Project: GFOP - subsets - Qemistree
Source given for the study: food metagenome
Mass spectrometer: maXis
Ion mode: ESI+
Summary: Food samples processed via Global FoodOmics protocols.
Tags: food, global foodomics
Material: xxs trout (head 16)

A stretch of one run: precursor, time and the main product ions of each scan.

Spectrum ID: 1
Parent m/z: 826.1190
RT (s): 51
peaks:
[624.032,218]
[623.033,1490]
[622.029,10000]
[540.002,116]
[206.100,233]
[205.098,1465]
[203.052,242]
[189.072,311]
[188.071,2632]
[146.058,177]

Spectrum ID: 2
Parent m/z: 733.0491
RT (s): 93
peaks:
[644.010,7241]
[623.035,2646]
[622.028,10000]
[602.025,2092]
[377.016,4312]
[149.012,1600]
[131.003,2235]

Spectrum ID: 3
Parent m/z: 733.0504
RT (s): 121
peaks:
[645.020,1619]
[644.010,5854]
[623.026,3364]
[622.030,10000]
[571.861,1691]
[377.022,5547]
[149.010,2583]
[131.002,6128]
[115.040,1873]

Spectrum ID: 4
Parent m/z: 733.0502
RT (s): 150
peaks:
[645.014,1625]
[644.014,7085]
[641.001,1541]
[623.011,1575]
[622.027,10000]
[602.029,1458]
[377.019,5127]
[149.015,2412]
[131.003,5425]

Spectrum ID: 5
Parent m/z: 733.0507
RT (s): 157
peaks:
[644.999,979]
[644.012,4988]
[643.947,1071]
[623.031,1602]
[622.028,10000]
[602.032,1544]
[377.018,2937]
[149.013,2649]
[130.999,1993]

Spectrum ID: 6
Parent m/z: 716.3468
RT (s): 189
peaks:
[716.346,10000]
[470.227,643]
[373.171,1338]
[355.162,1305]
[345.183,623]
[344.183,3188]
[244.130,2396]
[226.119,2996]
[213.087,1099]
[129.102,6968]

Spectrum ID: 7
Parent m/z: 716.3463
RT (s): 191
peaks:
[716.346,10000]
[585.252,741]
[373.172,1357]
[355.162,1311]
[345.185,834]
[344.182,3250]
[244.129,3076]
[226.119,2988]
[213.087,1185]
[129.102,7344]

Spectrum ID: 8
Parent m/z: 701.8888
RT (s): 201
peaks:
[550.300,1809]
[483.296,2240]
[371.193,1962]
[368.231,1951]
[300.156,6963]
[240.133,2207]
[201.087,10000]
[173.093,2617]
[169.099,2382]
[129.103,2935]

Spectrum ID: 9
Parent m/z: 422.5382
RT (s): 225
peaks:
[413.185,2448]
[149.011,6768]
[131.002,10000]
[129.101,5259]
[120.082,2537]
[112.991,2327]

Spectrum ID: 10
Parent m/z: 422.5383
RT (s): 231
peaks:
[167.024,1656]
[149.011,10000]
[131.000,7197]
[129.100,2126]
[120.079,2065]
[116.989,1575]
[112.989,2271]
[86.096,1636]

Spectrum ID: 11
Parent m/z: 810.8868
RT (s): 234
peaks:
[810.885,10000]
[567.274,782]
[496.234,1202]
[409.208,829]
[262.136,1182]
[244.128,2798]
[226.117,1993]
[212.102,1130]
[130.105,803]
[129.101,7212]

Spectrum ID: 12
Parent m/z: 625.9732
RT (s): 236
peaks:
[624.031,1621]
[623.029,10000]
[622.027,1818]
[559.016,241]
[541.006,845]
[540.003,396]
[478.992,178]
[477.987,266]
[393.969,164]
[129.102,192]

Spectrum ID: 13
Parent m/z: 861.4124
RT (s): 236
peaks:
[861.411,10000]
[682.342,613]
[583.266,692]
[373.175,959]
[363.187,806]
[248.157,880]
[244.129,2037]
[226.116,1163]
[129.102,5132]
[84.081,670]

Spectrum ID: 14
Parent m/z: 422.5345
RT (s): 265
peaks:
[376.511,3799]
[149.009,10000]
[130.998,6318]

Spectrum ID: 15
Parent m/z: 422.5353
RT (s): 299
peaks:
[415.966,2102]
[167.022,2145]
[149.011,8110]
[131.002,10000]
[116.986,1698]
[112.987,2463]

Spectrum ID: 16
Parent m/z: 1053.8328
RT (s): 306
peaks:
[518.256,1870]
[406.185,1247]
[405.173,10000]
[348.151,7642]
[277.115,4839]
[260.106,1427]
[259.104,2751]
[143.116,1202]
[129.100,996]
[120.078,2500]

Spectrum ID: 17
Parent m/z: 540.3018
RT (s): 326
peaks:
[540.300,10000]
[522.295,994]
[498.289,2252]
[494.296,2180]
[453.291,1001]
[452.284,2722]
[198.085,1958]
[156.078,1015]
[152.079,1937]
[110.070,1630]

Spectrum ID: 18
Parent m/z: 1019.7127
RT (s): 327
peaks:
[859.438,3345]
[858.439,10000]
[830.442,3760]
[505.184,2949]
[447.198,2705]
[376.145,3171]
[365.214,3372]
[261.120,7075]
[233.125,5693]
[159.091,5562]

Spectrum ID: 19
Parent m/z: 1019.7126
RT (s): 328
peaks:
[859.436,5078]
[858.437,10000]
[830.439,2600]
[505.189,4006]
[376.144,3970]
[365.217,3140]
[261.123,7202]
[233.125,5859]
[159.091,6187]
[110.070,3977]

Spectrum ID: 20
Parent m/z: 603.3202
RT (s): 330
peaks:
[601.321,586]
[600.325,1359]
[582.308,451]
[185.077,621]
[184.072,10000]
[104.106,1229]

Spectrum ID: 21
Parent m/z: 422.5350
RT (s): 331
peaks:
[167.018,3347]
[149.013,5742]
[131.000,10000]

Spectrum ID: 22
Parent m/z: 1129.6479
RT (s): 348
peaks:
[518.258,2644]
[416.139,2505]
[406.178,1921]
[405.172,10000]
[348.153,8271]
[277.115,5981]
[259.105,6431]
[185.128,1659]
[129.101,4321]
[120.080,5977]

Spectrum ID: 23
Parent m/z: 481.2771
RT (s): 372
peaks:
[481.283,743]
[464.271,643]
[463.268,1790]
[442.343,937]
[371.205,385]
[353.192,343]
[184.069,696]
[147.118,339]
[138.048,1104]
[137.044,10000]

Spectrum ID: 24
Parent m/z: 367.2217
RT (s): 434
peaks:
[367.221,10000]
[365.268,7549]
[365.135,3760]
[350.333,3091]
[218.115,4695]
[146.099,4402]
[131.085,3499]
[117.066,2974]
[91.055,4229]
[86.097,3003]

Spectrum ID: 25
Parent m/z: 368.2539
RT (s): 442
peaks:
[368.254,10000]
[143.080,415]
[131.086,512]

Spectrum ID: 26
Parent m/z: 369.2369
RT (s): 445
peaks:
[369.237,10000]
[324.326,3252]
[186.126,2104]
[161.128,1809]
[159.116,1896]
[147.112,1809]
[146.097,2417]
[119.084,3269]
[109.100,1757]
[93.069,2330]

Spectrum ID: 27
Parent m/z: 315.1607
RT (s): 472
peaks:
[315.161,10000]
[225.078,335]
[197.047,223]
[185.047,517]
[167.037,490]
[149.057,764]
[128.988,302]
[123.011,315]
[110.975,344]
[97.966,301]

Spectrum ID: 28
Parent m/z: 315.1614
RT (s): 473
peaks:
[315.161,10000]
[313.265,687]
[225.079,541]
[203.057,701]
[149.058,2852]
[141.127,527]
[128.985,541]
[123.116,527]
[105.034,721]
[95.085,819]

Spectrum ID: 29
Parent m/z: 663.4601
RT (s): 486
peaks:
[663.460,10000]
[622.025,421]
[525.417,163]
[519.401,109]
[367.278,94]
[337.105,131]
[231.152,88]
[184.071,227]
[149.135,87]
[133.086,84]

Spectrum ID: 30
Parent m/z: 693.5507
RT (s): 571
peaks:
[691.511,4534]
[690.465,170]
[510.491,270]
[410.255,183]
[409.255,208]
[353.229,295]
[264.267,362]
[185.076,382]
[184.073,10000]
[138.056,232]

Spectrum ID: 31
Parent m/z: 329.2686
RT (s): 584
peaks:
[265.269,1531]
[264.267,7891]
[228.231,627]
[185.073,871]
[184.073,10000]
[125.000,1833]
[86.095,501]

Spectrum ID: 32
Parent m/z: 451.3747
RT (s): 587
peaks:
[451.374,10000]
[184.072,433]

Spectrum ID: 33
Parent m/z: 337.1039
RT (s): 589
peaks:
[337.103,367]
[265.272,1240]
[264.268,6333]
[185.076,570]
[184.073,10000]
[149.133,236]
[124.999,1571]
[109.101,254]
[86.097,812]
[82.065,267]

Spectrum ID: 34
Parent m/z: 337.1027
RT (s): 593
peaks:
[337.103,619]
[265.270,1831]
[264.267,5938]
[185.076,818]
[184.072,10000]
[125.000,1836]
[104.107,274]
[98.984,318]
[86.096,792]
[82.065,279]

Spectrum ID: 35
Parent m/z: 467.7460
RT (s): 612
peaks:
[211.028,1150]
[191.004,1331]
[189.008,1541]
[184.073,10000]
[178.999,1273]
[177.019,1078]
[163.013,2489]
[140.983,1201]
[125.001,1281]
[86.097,1237]

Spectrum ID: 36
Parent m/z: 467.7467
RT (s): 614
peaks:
[198.999,1252]
[193.015,1120]
[191.004,972]
[189.003,1845]
[184.073,10000]
[181.028,1137]
[163.014,2718]
[140.983,2347]
[125.001,2026]
[86.097,2009]

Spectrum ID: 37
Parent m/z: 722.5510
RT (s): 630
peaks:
[722.551,10000]
[585.525,826]
[582.497,983]
[581.491,2070]
[390.275,521]
[364.260,409]
[363.290,1620]
[338.278,409]
[337.272,3218]
[184.074,1605]

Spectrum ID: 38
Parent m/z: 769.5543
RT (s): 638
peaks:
[629.541,782]
[628.536,4058]
[627.532,10000]
[625.505,2676]
[624.504,1088]
[388.259,1198]
[386.276,1140]
[385.272,6133]
[341.303,2834]
[184.073,3364]

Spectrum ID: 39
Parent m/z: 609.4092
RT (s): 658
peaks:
[609.410,10000]
[590.588,414]
[280.267,597]
[268.268,429]
[264.267,419]
[250.250,874]
[238.255,408]
[236.236,779]

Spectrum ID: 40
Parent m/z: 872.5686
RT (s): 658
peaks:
[872.574,10000]
[870.613,541]
[765.494,437]
[735.495,350]
[591.364,457]
[475.283,307]
[417.252,356]
[200.121,373]
[184.073,2988]
[87.043,379]

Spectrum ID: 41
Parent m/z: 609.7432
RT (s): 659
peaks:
[609.746,10000]
[389.249,747]

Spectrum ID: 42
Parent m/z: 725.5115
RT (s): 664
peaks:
[725.514,10000]
[497.304,973]
[364.259,2013]
[363.286,840]
[360.258,2069]
[359.259,7344]
[337.277,1010]
[335.256,3115]
[279.266,1517]
[184.072,3335]

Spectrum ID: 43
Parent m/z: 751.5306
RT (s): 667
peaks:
[751.531,10000]
[611.497,291]
[607.510,394]
[498.308,323]
[497.303,776]
[495.290,725]
[469.276,428]
[361.272,877]
[184.073,1599]
[146.980,292]

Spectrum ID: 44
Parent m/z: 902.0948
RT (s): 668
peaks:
[902.095,10000]
[899.606,362]
[823.534,360]
[765.488,373]
[719.500,458]
[649.411,480]
[591.365,473]
[533.329,575]
[475.286,506]
[200.120,377]

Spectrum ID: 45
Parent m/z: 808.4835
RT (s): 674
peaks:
[808.483,6631]
[805.559,894]
[769.477,623]
[671.499,887]
[487.221,497]
[264.270,664]
[185.077,715]
[184.073,10000]
[167.980,690]
[164.007,698]

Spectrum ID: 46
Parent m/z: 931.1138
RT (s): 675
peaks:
[931.115,10000]
[929.138,322]
[928.630,370]
[786.504,325]
[765.489,714]
[707.472,456]
[591.369,453]
[273.182,364]
[200.117,316]
[99.081,335]

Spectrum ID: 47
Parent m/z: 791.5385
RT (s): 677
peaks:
[788.510,731]
[745.470,562]
[651.520,1305]
[650.518,4062]
[649.516,10000]
[647.489,875]
[646.484,664]
[339.288,576]
[184.072,793]
[164.007,504]

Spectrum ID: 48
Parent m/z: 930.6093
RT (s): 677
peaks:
[930.612,10000]
[928.632,480]
[928.131,442]
[707.453,643]
[649.411,611]
[591.367,471]
[475.286,551]
[417.240,449]
[229.143,473]
[206.139,446]

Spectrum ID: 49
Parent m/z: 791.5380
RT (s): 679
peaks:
[788.506,757]
[745.468,425]
[651.522,1104]
[650.520,4866]
[649.515,10000]
[647.492,742]
[646.483,659]
[339.286,516]
[184.073,806]
[164.008,659]

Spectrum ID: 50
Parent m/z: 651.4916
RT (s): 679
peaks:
[651.494,10000]
[649.444,367]
[649.088,222]
[648.778,441]
[648.434,750]
[648.097,1007]
[338.102,208]
[337.104,802]

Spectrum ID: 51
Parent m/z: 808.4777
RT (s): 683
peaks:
[808.483,7812]
[805.550,665]
[769.471,2037]
[672.501,1323]
[671.498,3918]
[649.521,1046]
[623.492,597]
[185.077,699]
[184.072,10000]
[164.007,1484]

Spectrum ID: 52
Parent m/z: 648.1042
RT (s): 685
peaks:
[648.103,10000]
[645.563,346]
[645.489,363]
[505.334,272]
[496.333,502]
[337.102,684]
[175.137,265]
[117.091,374]

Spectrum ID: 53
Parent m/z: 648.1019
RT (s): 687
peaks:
[648.102,10000]
[632.422,276]
[621.417,265]
[591.374,293]
[563.373,321]
[447.293,276]
[409.272,282]
[389.259,279]
[380.249,282]
[337.101,262]

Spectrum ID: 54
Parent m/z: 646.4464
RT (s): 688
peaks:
[475.286,6636]
[447.296,8535]
[438.278,8276]
[417.240,6553]
[389.240,9312]
[157.102,10000]
[117.090,9741]

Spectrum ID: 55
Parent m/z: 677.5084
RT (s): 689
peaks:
[677.508,10000]
[614.475,81]
[613.477,282]
[407.264,89]
[184.072,662]

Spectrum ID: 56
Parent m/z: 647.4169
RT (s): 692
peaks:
[647.422,10000]
[587.469,693]
[371.248,676]
[337.095,890]

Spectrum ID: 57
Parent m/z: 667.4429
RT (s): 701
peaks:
[667.445,10000]
[664.484,458]
[652.105,445]
[651.760,369]
[651.439,560]
[591.366,493]
[539.347,347]
[452.289,592]
[447.293,407]
[417.240,385]

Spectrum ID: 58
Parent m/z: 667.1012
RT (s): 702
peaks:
[667.100,10000]
[652.092,461]
[651.767,598]
[591.367,608]
[533.331,416]
[467.304,390]
[447.292,320]
[394.239,390]
[389.251,352]
[157.123,371]

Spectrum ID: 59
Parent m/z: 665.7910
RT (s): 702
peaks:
[652.103,10000]
[651.421,9795]
[649.402,7046]
[601.475,6113]
[533.329,4819]
[467.308,5283]
[438.286,6890]
[423.268,6216]
[380.241,4766]
[371.248,4973]

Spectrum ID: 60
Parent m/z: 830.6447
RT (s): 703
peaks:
[830.644,10000]
[827.539,123]
[827.450,60]
[768.449,60]
[751.524,66]
[665.501,131]
[644.471,64]
[552.236,59]
[184.072,247]
